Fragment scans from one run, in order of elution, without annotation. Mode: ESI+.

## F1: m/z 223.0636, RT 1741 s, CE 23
80.0501,"19"
82.9565,"20"
125.9156,"21"
184.1014,"25"
223.0637,"100"

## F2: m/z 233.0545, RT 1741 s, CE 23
113.0359,"16"
188.0799,"16"
233.0541,"100"

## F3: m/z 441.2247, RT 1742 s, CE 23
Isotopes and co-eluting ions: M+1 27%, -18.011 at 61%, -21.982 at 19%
152.0022,"4"
245.0548,"3"
307.7385,"3"
402.8164,"3"
441.2242,"100"

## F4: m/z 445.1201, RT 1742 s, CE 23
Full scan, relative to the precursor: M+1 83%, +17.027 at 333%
64.1653,"75"
71.1733,"86"
110.1271,"86"
110.7452,"80"
120.2347,"81"
126.5213,"81"
129.2020,"80"
184.0891,"90"
211.6136,"100"
246.7382,"86"

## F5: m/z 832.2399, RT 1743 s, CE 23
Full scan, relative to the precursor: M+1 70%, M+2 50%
138.9420,"11"
202.0656,"21"
221.0848,"13"
228.9608,"13"
281.0520,"16"
299.0628,"33"
355.0698,"100"
415.0378,"15"
429.0900,"14"
678.0540,"11"

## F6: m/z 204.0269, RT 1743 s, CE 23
83.0093,"11"
84.9406,"13"
88.9784,"13"
178.0046,"12"
204.0268,"100"

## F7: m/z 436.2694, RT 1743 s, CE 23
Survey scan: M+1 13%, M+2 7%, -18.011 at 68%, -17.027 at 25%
88.9783,"100"
165.8609,"73"
215.0061,"61"
228.9654,"87"
239.1267,"65"

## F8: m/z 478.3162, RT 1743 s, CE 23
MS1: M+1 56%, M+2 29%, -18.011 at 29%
72.0356,"94"
228.9635,"94"
267.1339,"97"
354.1786,"100"

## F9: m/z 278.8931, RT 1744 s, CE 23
148.8494,"85"
178.0575,"78"
214.1495,"93"
228.9602,"100"

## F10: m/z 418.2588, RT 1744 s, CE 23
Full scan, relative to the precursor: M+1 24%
88.9783,"100"
133.9649,"76"
186.1242,"80"
211.0526,"80"
365.2263,"80"

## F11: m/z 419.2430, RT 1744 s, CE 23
59.9326,"100"
76.9617,"98"
222.1996,"100"
309.9979,"85"

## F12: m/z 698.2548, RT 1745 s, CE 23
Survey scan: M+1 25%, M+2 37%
82.9971,"65"
88.9789,"73"
221.0837,"57"
228.9656,"100"
239.0945,"63"
374.4369,"67"
427.2847,"68"
517.7880,"61"
560.4077,"70"
562.5930,"71"

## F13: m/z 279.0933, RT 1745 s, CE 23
59.0479,"5"
115.8554,"5"
202.0891,"9"
228.9595,"8"
279.0932,"100"

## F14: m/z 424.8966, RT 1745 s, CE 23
54.9161,"65"
68.0501,"63"
69.0060,"66"
85.9368,"69"
100.0528,"71"
228.9673,"74"
272.0575,"64"
356.8473,"100"

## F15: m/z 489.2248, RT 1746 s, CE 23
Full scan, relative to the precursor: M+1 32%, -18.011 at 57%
83.0107,"6"
186.0204,"5"
202.0659,"8"
202.0890,"10"
228.9669,"6"
329.2071,"5"
369.9058,"6"
378.0319,"5"
378.7437,"6"
489.2247,"100"

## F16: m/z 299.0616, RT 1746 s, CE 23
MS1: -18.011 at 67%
68.0642,"86"
132.1624,"88"
205.9020,"83"
220.9208,"78"
225.1286,"100"
282.9986,"74"
299.0630,"93"

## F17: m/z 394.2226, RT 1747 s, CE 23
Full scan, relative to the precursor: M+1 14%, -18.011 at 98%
64.0102,"80"
105.0669,"100"
245.1122,"87"
308.9260,"88"

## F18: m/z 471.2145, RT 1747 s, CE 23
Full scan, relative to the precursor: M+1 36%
76.9765,"27"
115.1140,"25"
185.8996,"26"
202.0891,"44"
228.9610,"89"
243.8522,"25"
266.0638,"28"
268.2513,"30"
364.2858,"26"
471.2162,"100"

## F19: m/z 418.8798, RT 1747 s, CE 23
63.9083,"77"
118.1239,"92"
161.8426,"92"
400.2112,"88"
404.0324,"100"

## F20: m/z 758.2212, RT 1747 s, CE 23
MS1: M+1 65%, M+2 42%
149.0450,"15"
221.0845,"14"
225.0431,"15"
281.0504,"35"
299.0619,"100"
355.0697,"26"
359.0284,"30"
415.0366,"37"
429.0880,"52"
503.1080,"44"

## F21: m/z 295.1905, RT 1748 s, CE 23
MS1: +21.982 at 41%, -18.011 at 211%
63.0910,"76"
70.0728,"70"
86.0057,"72"
190.7944,"76"
228.9635,"100"
262.2165,"68"

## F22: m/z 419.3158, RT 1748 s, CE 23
70.0492,"83"
88.9782,"100"
91.0075,"76"
97.9251,"84"
212.8338,"82"
287.6920,"86"
301.7288,"77"
301.9620,"76"
385.1077,"93"

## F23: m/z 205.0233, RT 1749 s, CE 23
88.9782,"16"
164.0940,"8"
205.0231,"100"

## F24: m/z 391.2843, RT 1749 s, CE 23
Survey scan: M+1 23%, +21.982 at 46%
92.9239,"87"
124.1026,"79"
195.0557,"100"
228.9722,"95"
231.0370,"88"
261.0859,"84"
337.7501,"80"

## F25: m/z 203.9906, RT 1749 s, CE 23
106.0675,"13"
154.8331,"14"
172.9113,"12"
203.9905,"100"

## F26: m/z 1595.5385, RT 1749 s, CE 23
228.9618,"91"
264.2091,"84"
294.1682,"81"
1314.0558,"86"
1362.5842,"99"
1552.0776,"100"

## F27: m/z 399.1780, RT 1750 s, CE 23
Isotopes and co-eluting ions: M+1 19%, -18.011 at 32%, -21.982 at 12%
105.9909,"2"
228.9609,"4"
228.9735,"2"
399.1775,"100"

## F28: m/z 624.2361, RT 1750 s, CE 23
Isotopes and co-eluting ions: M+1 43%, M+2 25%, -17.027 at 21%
108.0965,"65"
110.1430,"82"
156.1543,"69"
228.9605,"100"
319.1430,"78"
582.5469,"74"

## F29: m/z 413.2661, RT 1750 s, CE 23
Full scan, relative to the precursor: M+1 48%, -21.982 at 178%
52.9577,"11"
141.0572,"12"
180.0276,"10"
202.0889,"22"
228.9634,"18"
234.8781,"13"
413.2665,"100"

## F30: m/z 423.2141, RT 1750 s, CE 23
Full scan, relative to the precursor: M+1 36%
58.0771,"9"
59.0364,"8"
88.9782,"10"
184.0389,"8"
228.9655,"60"
423.2138,"100"

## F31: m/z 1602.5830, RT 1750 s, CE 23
202.0657,"100"
216.1309,"73"
228.9683,"90"
368.2615,"65"
421.7213,"66"
551.1527,"77"

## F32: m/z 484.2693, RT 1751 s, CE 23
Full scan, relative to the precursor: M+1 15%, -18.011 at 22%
88.9343,"38"
226.7543,"34"
228.9617,"57"
278.2698,"39"
305.9390,"35"
484.2748,"100"

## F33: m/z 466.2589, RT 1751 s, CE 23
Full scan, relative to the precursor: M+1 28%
51.0431,"48"
62.9914,"48"
65.0948,"46"
107.0615,"40"
141.0839,"52"
228.9659,"100"
296.3162,"45"
437.7545,"46"

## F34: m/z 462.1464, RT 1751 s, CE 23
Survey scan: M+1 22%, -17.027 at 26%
73.0038,"70"
81.0474,"72"
101.9787,"70"
162.2048,"91"
218.0738,"72"
228.9627,"100"
340.8225,"82"

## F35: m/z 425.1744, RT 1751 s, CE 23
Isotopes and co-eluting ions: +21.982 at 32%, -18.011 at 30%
95.0357,"22"
139.1572,"21"
186.7964,"23"
190.2334,"21"
202.7987,"22"
228.9688,"36"
419.7815,"24"
425.1757,"100"

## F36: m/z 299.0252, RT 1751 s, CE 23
100.0426,"77"
191.9140,"60"
199.1632,"69"
221.8027,"68"
225.1280,"100"
261.0981,"67"

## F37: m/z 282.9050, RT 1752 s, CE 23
50.4989,"78"
58.2697,"72"
87.6321,"74"
88.1043,"71"
105.5852,"69"
107.2439,"69"
110.6583,"70"
128.6478,"83"
154.8373,"92"
228.9638,"100"

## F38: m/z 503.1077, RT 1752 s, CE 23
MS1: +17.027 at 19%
56.0464,"30"
157.7999,"29"
164.8261,"29"
178.2227,"31"
281.0522,"32"
299.0620,"100"
415.0373,"66"

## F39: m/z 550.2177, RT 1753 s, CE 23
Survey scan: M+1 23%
111.9274,"100"

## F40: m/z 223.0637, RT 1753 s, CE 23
88.0272,"29"
202.0890,"45"
223.0640,"100"

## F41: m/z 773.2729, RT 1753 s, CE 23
88.9785,"77"
191.9877,"84"
419.0574,"85"
467.4506,"89"
653.5672,"86"
761.8705,"100"

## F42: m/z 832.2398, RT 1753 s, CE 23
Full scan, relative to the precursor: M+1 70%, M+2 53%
107.9671,"9"
221.0846,"21"
228.9676,"17"
239.0955,"9"
281.0511,"13"
299.0614,"36"
355.0693,"100"
415.0351,"16"
429.0890,"17"
606.6525,"8"

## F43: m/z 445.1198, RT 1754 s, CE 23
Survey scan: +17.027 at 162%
91.1071,"19"
132.1280,"18"
137.8419,"19"
176.0292,"19"
198.8945,"23"
202.0777,"100"
228.9622,"22"
358.0094,"20"
359.0282,"21"

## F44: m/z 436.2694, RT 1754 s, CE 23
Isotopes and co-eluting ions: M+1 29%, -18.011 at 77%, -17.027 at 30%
58.9056,"19"
97.0065,"16"
141.8498,"17"
202.0779,"100"
203.0832,"15"

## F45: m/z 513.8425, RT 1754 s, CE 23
72.1010,"19"
79.0213,"18"
183.8855,"18"
202.0779,"100"
228.9687,"34"
294.1872,"20"

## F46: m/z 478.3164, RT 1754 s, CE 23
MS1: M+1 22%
156.1835,"18"
202.0779,"100"
203.0830,"23"
245.8419,"20"
346.8274,"17"

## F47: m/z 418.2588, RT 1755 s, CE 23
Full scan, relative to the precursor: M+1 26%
54.0304,"25"
59.0113,"26"
66.0799,"26"
119.9424,"24"
132.1040,"23"
202.0779,"100"
219.0887,"21"
228.9638,"89"

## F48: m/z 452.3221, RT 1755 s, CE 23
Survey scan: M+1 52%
77.0454,"16"
142.0368,"19"
202.0777,"100"
203.0833,"21"
228.9642,"34"
260.7065,"18"
265.7503,"18"

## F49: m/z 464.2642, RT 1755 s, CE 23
116.9202,"16"
164.9791,"16"
202.0771,"100"
203.0825,"15"
375.3908,"16"

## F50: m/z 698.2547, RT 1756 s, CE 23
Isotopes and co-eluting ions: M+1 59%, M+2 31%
88.9781,"32"
126.8285,"19"
176.0173,"18"
202.0780,"100"
203.0813,"28"
214.9222,"17"
253.8732,"19"
280.9117,"20"
280.9970,"18"
295.1032,"18"

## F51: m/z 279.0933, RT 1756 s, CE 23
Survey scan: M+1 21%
74.9817,"6"
202.0776,"28"
212.1128,"5"
228.9706,"7"
279.0932,"100"

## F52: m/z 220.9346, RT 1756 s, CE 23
90.9767,"92"
175.9245,"16"
202.0773,"100"

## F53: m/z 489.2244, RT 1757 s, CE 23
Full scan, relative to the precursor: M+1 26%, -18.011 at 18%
120.1001,"5"
228.9629,"7"
264.2323,"5"
319.9224,"5"
373.9362,"6"
376.6852,"6"
381.2829,"6"
400.9843,"6"
489.2249,"100"

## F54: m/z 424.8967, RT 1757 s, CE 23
113.0020,"95"
172.8305,"94"
228.9718,"89"
322.3825,"100"

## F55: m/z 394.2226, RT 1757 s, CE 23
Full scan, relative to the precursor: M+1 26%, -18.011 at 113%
58.0562,"80"
174.1087,"77"
198.9226,"76"
208.0458,"76"
264.1307,"76"
286.9945,"100"
332.1822,"86"

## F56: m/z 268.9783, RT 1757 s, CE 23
55.0660,"47"
94.9672,"53"
106.9455,"51"
120.0394,"41"
133.1589,"44"
202.0657,"100"
232.8735,"41"
245.8509,"40"
251.0017,"41"

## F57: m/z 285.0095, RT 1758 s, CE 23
62.9392,"92"
119.0359,"93"
138.1807,"100"
165.8010,"90"
192.1732,"88"

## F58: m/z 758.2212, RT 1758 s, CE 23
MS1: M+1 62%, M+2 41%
149.0452,"17"
239.0959,"26"
281.0509,"42"
299.0615,"100"
341.0181,"13"
355.0695,"59"
359.0286,"42"
415.0365,"52"
429.0888,"83"
503.1065,"58"

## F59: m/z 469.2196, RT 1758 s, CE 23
61.9963,"19"
91.1280,"20"
160.9146,"21"
228.9668,"29"
267.9131,"20"
400.1108,"22"
469.2169,"100"

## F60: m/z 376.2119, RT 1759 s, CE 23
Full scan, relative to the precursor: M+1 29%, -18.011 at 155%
66.9654,"83"
88.9784,"95"
104.8833,"77"
171.0973,"100"
275.9285,"87"
326.9432,"91"
340.7483,"90"
363.2325,"84"

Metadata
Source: Homo sapiens
Mass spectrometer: Thermo Orbitrap Exploris 240
Preparation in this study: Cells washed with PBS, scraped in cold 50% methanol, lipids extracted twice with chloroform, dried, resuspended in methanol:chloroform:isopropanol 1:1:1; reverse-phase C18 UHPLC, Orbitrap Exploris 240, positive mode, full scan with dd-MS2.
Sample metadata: strain: HFF-hTERT fibroblasts; material: cultured fibroblast cells; treatment: HCMV infection (TB40/E-GFP); time: 48 hours post infection; sample source: Primary human fibroblast cells (HFF)
Project: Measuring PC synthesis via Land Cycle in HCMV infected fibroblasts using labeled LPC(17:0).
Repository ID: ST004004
